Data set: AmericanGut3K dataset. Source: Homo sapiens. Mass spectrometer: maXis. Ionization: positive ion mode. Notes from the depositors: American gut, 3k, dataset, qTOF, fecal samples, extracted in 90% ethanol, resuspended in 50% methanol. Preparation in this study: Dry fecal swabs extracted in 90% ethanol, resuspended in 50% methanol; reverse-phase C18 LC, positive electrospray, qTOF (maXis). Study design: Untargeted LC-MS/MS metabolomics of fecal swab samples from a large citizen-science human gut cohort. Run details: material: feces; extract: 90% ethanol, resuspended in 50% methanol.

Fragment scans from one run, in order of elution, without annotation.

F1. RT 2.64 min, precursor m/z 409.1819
| 质荷比 | 相对强度 |
| :-: | :-: |
| 349.184 | 121 |
| 407.189 | 1000 |
| 409.184 | 521 |

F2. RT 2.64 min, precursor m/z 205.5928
| 质荷比 | 相对强度 |
| :-: | :-: |
| 100.969 | 52 |
| 126.047 | 74 |
| 139.050 | 277 |
| 145.015 | 96 |
| 146.066 | 76 |
| 148.056 | 163 |
| 161.065 | 1000 |
| 163.028 | 203 |
| 167.020 | 45 |
| 181.039 | 95 |
| 183.079 | 923 |
| 185.080 | 49 |
| 189.041 | 209 |
| 189.086 | 44 |

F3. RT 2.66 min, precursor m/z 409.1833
| 质荷比 | 相对强度 |
| :-: | :-: |
| 349.184 | 112 |
| 407.188 | 1000 |
| 409.186 | 135 |

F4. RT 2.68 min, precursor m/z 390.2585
| 质荷比 | 相对强度 |
| :-: | :-: |
| 89.059 | 396 |
| 133.085 | 400 |
| 177.112 | 189 |
| 221.139 | 51 |
| 371.227 | 1000 |
| 372.231 | 262 |
| 373.231 | 45 |
| 388.253 | 186 |

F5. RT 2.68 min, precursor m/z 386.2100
| 质荷比 | 相对强度 |
| :-: | :-: |
| 89.059 | 342 |
| 103.038 | 78 |
| 133.085 | 344 |
| 177.111 | 194 |
| 221.137 | 42 |
| 371.227 | 1000 |
| 372.231 | 59 |

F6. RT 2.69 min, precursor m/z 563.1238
| 质荷比 | 相对强度 |
| :-: | :-: |
| 293.015 | 398 |
| 293.099 | 1000 |
| 294.020 | 52 |
| 294.105 | 99 |
| 295.015 | 42 |
| 481.261 | 134 |
| 549.255 | 44 |

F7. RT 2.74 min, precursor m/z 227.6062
| 质荷比 | 相对强度 |
| :-: | :-: |
| 89.057 | 96 |
| 139.052 | 239 |
| 145.017 | 157 |
| 148.058 | 109 |
| 152.062 | 72 |
| 161.065 | 559 |
| 163.028 | 305 |
| 181.038 | 348 |
| 183.077 | 627 |
| 189.041 | 240 |
| 205.091 | 1000 |
| 206.094 | 174 |
| 207.053 | 562 |
| 225.063 | 118 |

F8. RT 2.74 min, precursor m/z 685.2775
| 质荷比 | 相对强度 |
| :-: | :-: |
| 89.059 | 212 |
| 133.085 | 140 |
| 156.011 | 90 |
| 177.112 | 52 |
| 271.030 | 67 |
| 415.254 | 1000 |
| 416.257 | 196 |
| 417.256 | 52 |

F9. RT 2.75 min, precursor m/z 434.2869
| 质荷比 | 相对强度 |
| :-: | :-: |
| 89.059 | 293 |
| 133.085 | 345 |
| 177.112 | 197 |
| 221.138 | 73 |
| 415.254 | 1000 |
| 416.257 | 267 |
| 417.260 | 58 |
| 432.280 | 355 |

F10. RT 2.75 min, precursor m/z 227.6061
| 质荷比 | 相对强度 |
| :-: | :-: |
| 85.065 | 66 |
| 126.046 | 62 |
| 139.052 | 202 |
| 145.018 | 199 |
| 161.066 | 938 |
| 163.026 | 307 |
| 174.071 | 77 |
| 181.037 | 234 |
| 183.078 | 672 |
| 189.045 | 269 |
| 205.092 | 1000 |
| 207.053 | 574 |
| 208.058 | 78 |
| 225.065 | 86 |

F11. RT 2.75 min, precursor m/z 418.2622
| 质荷比 | 相对强度 |
| :-: | :-: |
| 89.059 | 994 |
| 90.063 | 250 |
| 133.085 | 967 |
| 134.089 | 411 |
| 135.091 | 50 |
| 177.112 | 479 |
| 178.115 | 296 |
| 179.119 | 51 |
| 221.138 | 114 |
| 222.142 | 90 |
| 328.206 | 72 |
| 372.231 | 65 |
| 415.254 | 137 |
| 416.257 | 1000 |

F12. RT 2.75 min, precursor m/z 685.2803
| 质荷比 | 相对强度 |
| :-: | :-: |
| 89.056 | 128 |
| 133.087 | 124 |
| 156.012 | 95 |
| 177.111 | 85 |
| 227.104 | 68 |
| 271.037 | 71 |
| 371.233 | 68 |
| 415.255 | 1000 |
| 416.252 | 80 |
